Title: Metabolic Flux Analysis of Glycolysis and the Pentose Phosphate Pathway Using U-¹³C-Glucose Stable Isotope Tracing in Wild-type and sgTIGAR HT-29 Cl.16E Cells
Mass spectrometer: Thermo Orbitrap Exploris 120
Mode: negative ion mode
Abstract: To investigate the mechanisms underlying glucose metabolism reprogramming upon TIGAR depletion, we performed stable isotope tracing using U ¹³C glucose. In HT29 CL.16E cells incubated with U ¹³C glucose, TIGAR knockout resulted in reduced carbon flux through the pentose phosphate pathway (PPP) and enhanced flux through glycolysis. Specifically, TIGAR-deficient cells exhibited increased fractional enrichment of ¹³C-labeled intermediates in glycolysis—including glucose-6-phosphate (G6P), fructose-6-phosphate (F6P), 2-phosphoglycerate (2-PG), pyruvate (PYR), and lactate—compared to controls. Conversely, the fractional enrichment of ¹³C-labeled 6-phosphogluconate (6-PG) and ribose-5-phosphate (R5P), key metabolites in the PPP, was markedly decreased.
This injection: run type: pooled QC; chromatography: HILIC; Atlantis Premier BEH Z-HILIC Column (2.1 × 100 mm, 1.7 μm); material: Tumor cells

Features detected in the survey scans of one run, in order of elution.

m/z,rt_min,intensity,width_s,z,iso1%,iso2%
323.0284,6.56,4.7e4,6,-,-,-
374.9426,6.56,3.1e4,3,-,-,-
191.0870,6.57,3.4e4,10,-,-,-
368.9992,6.58,2.6e4,16,-,-,-
353.0042,6.61,2.0e5,3,-,-,-
328.0585,6.61,4.1e4,5,-,-,-
270.9391,6.61,3.7e4,4,-,-,-
174.0124,6.62,1.8e5,8,1,20,-
326.0428,6.62,1.7e5,5,1,12,-
201.0707,6.62,1.2e5,6,1,18,-
250.9863,6.62,9.3e4,6,-,-,-
158.9390,6.62,7.4e4,9,-,-,-
169.0618,6.62,4.6e4,5,-,-,-
297.5632,6.62,4.3e4,3,-,-,-
167.0462,6.62,3.9e4,4,-,-,-
166.0987,6.62,3.8e4,4,-,-,-
153.0670,6.62,3.7e4,3,-,-,-
221.0304,6.62,3.0e4,3,-,-,-
258.5472,6.62,2.2e4,3,-,-,-
203.0868,6.62,2.1e5,6,-,-,-
197.0568,6.62,1.9e5,4,-,-,-
288.0659,6.62,1.6e5,4,1,15,-
286.0501,6.62,1.6e5,4,-,-,-
160.0073,6.62,1.1e5,4,-,-,-
362.9936,6.62,1.0e5,4,-,-,-
185.0568,6.62,8.7e4,4,-,-,-
175.0182,6.62,8.5e4,4,-,-,-
203.0494,6.62,8.0e4,5,-,-,-
196.9943,6.62,7.8e4,3,-,-,-
228.0989,6.62,6.8e4,4,-,-,-
165.0405,6.62,5.6e4,6,-,-,-
195.0509,6.62,4.1e4,4,-,-,-
236.1051,6.62,3.2e4,4,-,-,-
263.0166,6.62,2.3e4,4,-,-,-
219.0509,6.62,2.3e4,5,-,-,-
226.0831,6.63,6.0e4,5,-,-,-
260.0709,6.63,3.7e4,4,-,-,-
177.0338,6.63,3.2e4,4,-,-,-
320.0373,6.63,2.8e4,4,-,-,-
185.0392,6.63,2.7e4,5,-,-,-
191.9838,6.63,2.3e4,12,-,-,-
360.0296,6.63,2.3e4,3,-,-,-
209.0306,6.63,2.0e4,5,-,-,-
154.9986,6.64,2.2e5,13,-,-,-
273.0017,6.64,1.2e5,4,-,-,-
297.0611,6.64,8.2e4,4,-,-,-
240.5473,6.64,4.4e4,4,-,-,-
232.9756,6.64,2.9e4,5,-,-,-
160.0377,6.65,8.8e4,2,-,-,-
161.0217,6.65,6.4e4,2,-,-,-
194.0272,6.65,4.6e4,7,-,-,-
250.9765,6.65,4.0e4,4,-,-,-
203.0739,6.65,3.6e4,6,-,-,-
328.9651,6.65,2.8e4,4,-,-,-
247.9373,6.65,2.2e4,3,-,-,-
191.1978,6.65,5.0e4,8,-,-,-
363.9909,6.66,1.1e5,3,1,17,17
232.9534,6.66,6.6e4,3,-,-,-
335.0252,6.66,6.1e4,4,-,-,-
191.0016,6.66,6.0e4,13,-,-,-
268.5071,6.66,4.6e4,2,-,-,-
264.9256,6.66,4.3e4,2,-,-,-
276.0207,6.66,4.3e4,5,-,-,-
294.9851,6.66,3.2e4,5,-,-,-
368.0408,6.66,2.4e4,4,-,-,-
359.9799,6.66,2.2e4,4,-,-,-
234.9491,6.67,2.8e4,3,-,-,-
353.0293,6.67,2.7e4,4,-,-,-
291.0289,6.67,2.2e4,4,-,-,-
344.0193,6.67,2.2e4,4,-,-,-
246.9393,6.67,2.2e4,4,-,-,-
385.0060,6.68,5.0e4,4,1,24,-
286.0677,6.68,2.8e4,2,-,-,-
178.8845,6.68,2.3e4,3,-,-,-
226.9417,6.68,1.3e5,5,-,-,-
244.9523,6.68,4.0e4,6,-,-,-
156.9364,6.69,6.6e4,4,-,-,-
318.0942,6.69,5.3e4,3,-,-,-
166.9750,6.69,4.4e4,4,-,-,-
228.0513,6.69,2.5e4,3,-,-,-
235.9913,6.69,2.4e4,11,-,-,-
202.9495,6.69,2.3e4,17,-,-,-
266.9001,6.69,2.0e4,3,-,-,-
236.9876,6.70,8.4e4,13,-,-,-
171.0300,6.71,1.5e5,3,1,7,-
292.9421,6.71,2.4e4,4,-,-,-
347.5767,6.72,3.6e4,4,-,-,-
374.9446,6.72,3.1e4,4,-,-,-
314.9300,6.72,2.3e4,4,-,-,-
210.9722,6.73,3.6e4,15,-,-,-
274.8801,6.73,2.1e4,3,-,-,-
272.8832,6.73,2.3e5,4,-,-,-
176.8952,6.73,8.0e4,16,-,-,-
341.0790,6.73,6.3e4,5,2,35,-
273.8830,6.73,4.7e4,4,-,-,-
232.9248,6.73,3.4e4,3,-,-,-
295.0036,6.73,3.2e4,3,-,-,-
350.8602,6.73,2.1e4,3,-,-,-
386.0950,6.74,9.7e4,6,2,37,-
318.9799,6.74,3.1e4,195,-,-,-
308.9782,6.76,4.2e4,8,-,-,-
394.9526,6.77,6.6e4,4,1,8,-
334.9314,6.77,2.5e4,4,-,-,-
314.9653,6.77,2.4e4,11,-,-,-
194.0272,6.77,2.2e4,5,-,-,-
245.0301,6.77,4.9e4,5,1,10,-
328.9235,6.77,3.1e4,4,-,-,-
266.9004,6.77,2.5e4,2,-,-,-
319.0298,6.77,2.5e4,4,-,-,-
254.9911,6.77,2.3e4,4,-,-,-
300.5028,6.77,2.0e4,4,-,-,-
323.0285,6.78,2.0e5,4,1,8,-
300.0009,6.78,1.3e5,4,-,-,-
184.9549,6.78,1.2e5,3,-,-,-
175.0248,6.78,7.9e4,4,-,-,-
196.8949,6.78,7.7e4,3,-,-,-
371.9741,6.78,5.9e4,4,-,-,-
178.8845,6.78,3.8e4,3,-,-,-
175.0134,6.78,2.4e4,5,-,-,-
216.8534,6.78,2.3e4,4,-,-,-
284.9107,6.78,2.1e4,2,-,-,-
366.9965,6.78,2.0e4,4,-,-,-
385.0064,6.79,9.6e4,4,-,-,-
336.0439,6.79,8.9e4,5,-,-,-
382.0559,6.79,5.2e4,2,-,-,-
215.0197,6.79,4.6e4,4,-,-,-
384.0105,6.79,2.6e4,4,-,-,-
243.4720,6.79,2.2e4,4,-,-,-
390.8926,6.79,2.0e4,2,-,-,-
205.0353,6.80,1.3e5,5,1,9,-
319.0660,6.80,6.9e4,6,2,37,-
233.0301,6.80,4.6e4,5,-,-,-
187.0250,6.80,4.4e4,5,-,-,-
230.1510,6.80,2.7e4,6,-,-,-
185.9625,6.80,2.5e4,5,-,-,-
273.9422,6.80,2.4e4,5,-,-,-
154.9986,6.81,2.3e5,5,-,-,-
231.0144,6.81,4.6e4,3,-,-,-
171.9105,6.81,4.6e4,11,-,-,-
161.0218,6.82,4.5e4,2,-,-,-
288.9790,6.82,2.2e4,2,-,-,-
157.0395,6.82,2.0e4,3,-,-,-
288.9496,6.83,7.1e4,12,-,-,-
161.9137,6.83,3.5e4,12,-,-,-
177.9032,6.83,2.7e4,12,-,-,-
236.9528,6.84,5.2e4,91,-,-,-
246.9694,6.85,2.0e5,8,2,23,-
247.9680,6.85,3.2e4,7,-,-,-
313.0443,6.85,2.6e4,8,-,-,-
274.8799,6.85,2.5e4,14,1,17,-
350.8604,6.85,2.3e4,12,1,20,-
196.9034,6.86,9.2e4,15,-,-,-
192.9114,6.86,9.0e4,16,-,-,-
273.8830,6.86,5.2e4,15,-,-,-
210.9589,6.86,2.1e4,8,-,-,-
313.9310,6.87,2.0e4,40,-,-,-
295.0046,6.89,3.2e4,15,1,10,-
316.9867,6.91,2.4e4,16,-,-,-
178.9728,6.93,3.3e4,41,-,-,-
285.9322,6.94,2.6e4,15,-,-,-
274.9762,6.96,3.7e4,40,-,-,-
192.9731,6.96,2.4e4,41,-,-,-
200.9546,6.97,7.1e4,16,-,-,-
282.9577,6.98,1.7e5,16,1,5,-
305.0231,6.98,1.3e5,42,-,-,-
387.0261,6.98,7.4e4,39,-,-,-
283.0286,6.98,4.2e4,42,-,-,-
223.0202,6.99,1.6e5,114,-,-,-
364.9608,6.99,7.6e4,15,1,8,-
232.9247,6.99,4.8e4,80,-,-,-
356.9790,6.99,3.6e4,36,-,-,-
258.9134,7.00,2.1e4,14,-,-,-
239.0399,7.08,2.3e4,10,-,-,-
277.0894,7.09,8.5e4,12,1,9,-
380.0152,7.09,4.2e4,13,-,-,-
178.9837,7.09,2.7e4,159,-,-,-
203.0289,7.09,2.5e4,39,-,-,-
156.0779,7.09,1.8e5,10,1,7,-
231.0630,7.09,1.2e5,10,1,7,31
178.0598,7.09,9.2e4,11,1,5,-
337.1106,7.09,8.0e4,11,1,9,-
166.9838,7.09,7.4e4,85,-,-,-
293.0633,7.09,6.3e4,10,1,10,-
397.0486,7.09,4.0e4,12,-,-,-
155.9470,7.09,2.9e4,49,-,-,-
375.0662,7.09,2.3e4,11,-,-,-
389.0665,7.09,2.3e4,11,-,-,-
181.9472,7.09,2.1e4,22,-,-,-
195.0863,7.10,1.1e5,10,1,8,-
154.0623,7.10,5.6e4,27,1,7,-
359.0925,7.10,3.5e4,13,1,13,-
174.1015,7.10,3.1e4,10,-,-,-
196.9943,7.11,7.8e4,159,-,-,-
314.9300,7.11,2.2e4,61,-,-,-
315.0452,7.12,2.3e4,11,-,-,-
388.9445,7.17,7.7e4,53,-,-,-
237.8712,7.41,1.1e5,18,-,-,-
158.8931,7.41,2.7e4,19,-,-,-
162.8935,7.42,7.2e4,18,-,-,-
236.8704,7.42,6.2e4,17,-,-,-
